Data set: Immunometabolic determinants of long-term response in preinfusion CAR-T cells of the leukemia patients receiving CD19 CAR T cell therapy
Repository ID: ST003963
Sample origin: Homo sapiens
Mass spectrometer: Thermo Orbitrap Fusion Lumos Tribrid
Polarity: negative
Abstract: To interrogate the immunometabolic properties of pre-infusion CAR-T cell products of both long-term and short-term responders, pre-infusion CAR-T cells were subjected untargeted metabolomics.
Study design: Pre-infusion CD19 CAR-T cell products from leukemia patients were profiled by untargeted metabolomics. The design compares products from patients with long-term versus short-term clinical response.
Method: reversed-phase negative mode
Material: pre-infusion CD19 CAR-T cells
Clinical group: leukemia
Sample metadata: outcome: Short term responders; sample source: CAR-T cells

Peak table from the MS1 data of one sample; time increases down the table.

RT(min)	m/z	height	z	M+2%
0.79	275.9061	1.4e6	1	13
0.79	130.9838	1.2e6	1	16
0.79	288.9366	1.2e6	1	14
0.79	304.9092	7.4e5	1	38
0.79	389.8868	4.9e5	1	27
0.80	272.9591	2.9e6	1	26
0.80	174.9563	2.4e6	-	-
0.80	115.9209	5.8e5	-	-
0.80	402.9169	4.3e5	1	27
0.81	206.9720	5.4e5	-	-
0.81	178.9781	5.1e5	-	-
0.81	129.9365	5.1e5	-	-
0.83	242.9437	5.8e5	-	-
0.83	408.9343	4.4e5	-	-
0.84	362.9416	3.3e6	1	12
0.84	226.9662	2.4e6	1	13
0.84	294.9538	1.9e6	1	13
0.84	430.9290	1.2e6	1	16
0.84	371.9016	7.5e5	-	-
0.84	378.9189	6.3e5	-	-
0.84	446.9059	6.1e5	-	-
0.85	566.9039	1.4e6	1	16
0.85	634.8919	1.2e6	1	15
0.85	394.8913	1.2e6	-	-
0.85	498.9168	1.2e6	1	15
0.85	702.8793	7.7e5	1	23
0.85	439.8892	7.6e5	-	-
0.85	507.8766	7.1e5	1	-
0.85	582.8813	7.0e5	-	-
0.85	514.8938	6.9e5	-	-
0.85	770.8667	6.8e5	1	-
0.85	365.8884	5.4e5	-	-
0.85	718.8565	5.3e5	-	-
0.85	650.8690	5.2e5	-	-
0.86	815.8588	6.3e5	1	-
0.90	1160.7883	7.6e5	-	-
0.90	1110.1375	7.2e5	-	-
0.90	1183.7795	6.7e5	-	-
0.90	1047.8030	6.0e5	-	-
0.91	656.8864	2.7e7	1	4
